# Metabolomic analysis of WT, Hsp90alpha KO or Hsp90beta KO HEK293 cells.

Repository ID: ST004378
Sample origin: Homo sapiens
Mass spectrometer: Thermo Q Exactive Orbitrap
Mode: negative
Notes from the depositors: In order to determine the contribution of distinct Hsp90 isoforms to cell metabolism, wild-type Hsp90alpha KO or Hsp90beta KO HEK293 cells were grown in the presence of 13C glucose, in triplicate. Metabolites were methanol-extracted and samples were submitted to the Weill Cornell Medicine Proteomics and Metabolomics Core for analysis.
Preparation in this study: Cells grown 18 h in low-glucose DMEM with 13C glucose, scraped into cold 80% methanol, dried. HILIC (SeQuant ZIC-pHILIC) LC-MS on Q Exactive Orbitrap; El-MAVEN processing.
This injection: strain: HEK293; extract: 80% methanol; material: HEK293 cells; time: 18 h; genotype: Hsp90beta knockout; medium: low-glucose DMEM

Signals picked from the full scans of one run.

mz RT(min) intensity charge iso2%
357.981 10.33 1.4e5 - -
91.967 10.33 1.3e5 - -
240.982 10.33 9.9e4 - -
127.943 10.33 9.7e4 - -
110.985 10.33 7.3e4 - -
70.035 10.33 5.9e4 - -
145.071 10.35 2.8e5 - -
164.012 10.35 1.7e5 - -
182.035 10.35 1.1e5 - -
140.994 10.35 6.4e4 - -
126.936 10.35 5.6e4 - -
128.048 10.35 4.7e4 - -
130.949 10.35 3.4e4 - -
185.003 10.37 6.8e4 - -
381.487 10.37 6.1e4 - -
252.973 10.37 6.0e4 - -
436.487 10.37 5.3e4 - -
182.046 10.37 4.8e4 - -
134.865 10.37 4.4e4 - -
331.479 10.39 1.2e5 - -
132.868 10.39 9.9e4 - -
418.000 10.39 8.3e4 - -
288.120 10.39 8.0e4 - -
84.991 10.39 6.9e4 - -
110.917 10.39 6.6e4 - -
410.984 10.39 5.3e4 - -
194.955 10.39 4.3e4 - -
286.880 10.41 6.1e4 - -
498.324 10.41 5.8e4 - -
497.658 10.41 5.6e4 - -
498.989 10.41 5.4e4 - -
154.934 10.41 4.9e4 - -
162.982 10.41 4.7e4 - -
244.985 10.41 4.1e4 - -
437.485 10.41 4.0e4 - -
311.109 10.43 2.0e5 - -
328.061 10.43 5.6e4 - -
290.775 10.43 4.9e4 - -
239.128 10.43 3.8e4 - -
163.040 10.43 3.4e4 - -
148.863 10.45 1.4e5 - -
133.014 10.45 1.0e5 - -
353.987 10.45 7.5e4 - -
170.911 10.45 6.0e4 - -
91.031 10.45 5.5e4 - -
70.034 10.45 4.3e4 - -
146.866 10.47 4.6e5 - -
144.870 10.47 4.3e5 - -
261.966 10.47 8.7e4 - -
113.989 10.47 6.5e4 - -
358.980 10.47 6.3e4 - -
263.963 10.47 5.5e4 - -
169.040 10.47 3.6e4 - -
695.340 10.47 3.6e4 - -
217.048 10.47 3.5e4 - -
96.922 10.49 1.5e5 - -
108.902 10.49 6.9e4 - -
138.875 10.49 5.3e4 - -
136.877 10.49 5.1e4 - -
78.919 10.51 5.0e5 - -
167.023 10.51 2.9e5 - -
158.046 10.51 1.8e5 - -
226.986 10.51 1.7e5 - -
224.988 10.51 1.6e5 - -
190.039 10.51 1.1e5 - -
169.020 10.51 1.0e5 - -
246.020 10.51 9.1e4 - -
190.072 10.51 9.0e4 - -
344.075 10.51 7.8e4 - -
324.061 10.51 7.7e4 - -
205.017 10.51 7.6e4 - -
328.962 10.51 7.3e4 - -
128.030 10.51 5.7e4 - -
113.036 10.53 5.3e5 - -
183.963 10.53 4.4e5 - -
321.049 10.53 4.2e5 1 -
326.065 10.53 2.3e5 - -
111.998 10.53 2.2e5 - -
203.020 10.53 2.1e5 - -
162.842 10.53 1.5e5 - -
154.993 10.53 1.4e5 - -
809.112 10.53 1.1e5 - -
292.058 10.53 8.2e4 - -
168.914 10.53 8.2e4 - -
147.975 10.53 7.9e4 - -
239.925 10.53 7.7e4 - -
166.835 10.53 7.0e4 - -
132.043 10.53 6.0e4 - -
147.049 10.53 5.5e4 - -
297.108 10.53 5.4e4 - -
173.082 10.55 1.3e5 - -
145.978 10.55 1.1e5 - -
293.081 10.55 1.1e5 - -
135.945 10.55 9.8e4 - -
134.056 10.55 9.3e4 - -
169.944 10.55 8.7e4 - -
167.947 10.55 8.6e4 - -
391.147 10.55 8.3e4 - -
244.998 10.55 5.1e4 - -
241.922 10.55 4.9e4 - -
